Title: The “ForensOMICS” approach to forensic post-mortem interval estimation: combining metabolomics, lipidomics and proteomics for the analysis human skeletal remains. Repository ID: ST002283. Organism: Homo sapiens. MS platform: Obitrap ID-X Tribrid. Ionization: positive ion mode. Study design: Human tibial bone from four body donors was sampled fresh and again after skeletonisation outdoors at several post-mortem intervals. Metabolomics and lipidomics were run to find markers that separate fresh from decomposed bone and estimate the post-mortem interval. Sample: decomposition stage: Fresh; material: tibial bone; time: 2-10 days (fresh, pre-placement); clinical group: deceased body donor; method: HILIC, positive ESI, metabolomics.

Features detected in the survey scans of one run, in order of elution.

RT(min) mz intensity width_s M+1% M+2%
2.90 142.086 1.3e5 5 - -
2.90 173.128 1.2e5 2 - -
2.90 201.097 1.2e5 3 - -
2.90 276.154 1.2e5 3 - -
2.90 312.154 1.1e5 9 - -
2.90 471.291 8.5e4 5 - -
2.90 289.120 8.0e4 3 - -
2.90 223.079 7.9e4 3 - -
2.90 269.052 6.3e4 3 - -
2.90 102.127 5.7e4 13 - -
2.91 130.086 3.1e5 4 - -
2.91 199.071 1.6e5 4 - -
2.91 399.357 1.4e5 4 - -
2.91 114.054 1.2e5 5 - -
2.91 142.049 1.1e5 5 - -
2.91 203.102 7.9e4 3 - -
2.92 171.076 5.7e4 3 - -
2.92 524.707 5.6e4 7 - -
2.93 129.138 8.3e4 5 - -
2.93 300.289 7.7e4 4 - -
2.93 353.180 5.9e4 3 - -
2.94 110.060 1.8e5 4 - -
2.94 327.227 1.8e5 4 32 -
2.94 120.055 9.7e4 3 - -
2.94 694.462 6.5e4 3 - -
2.94 159.112 6.1e4 5 - -
2.94 157.096 5.8e4 9 - -
2.94 485.332 5.6e4 3 - -
2.95 328.185 2.6e5 3 - -
2.95 453.784 2.1e5 3 - -
2.95 118.086 1.9e5 6 - -
2.95 350.168 1.8e5 5 - -
2.95 492.815 1.3e5 5 - -
2.95 204.104 1.3e5 13 - -
2.95 139.122 9.3e4 6 - -
2.95 126.091 6.4e4 3 - -
2.95 185.128 6.2e4 3 - -
2.95 212.102 5.9e4 4 - -
2.96 930.576 9.7e4 6 - -
2.96 166.086 8.0e4 5 - -
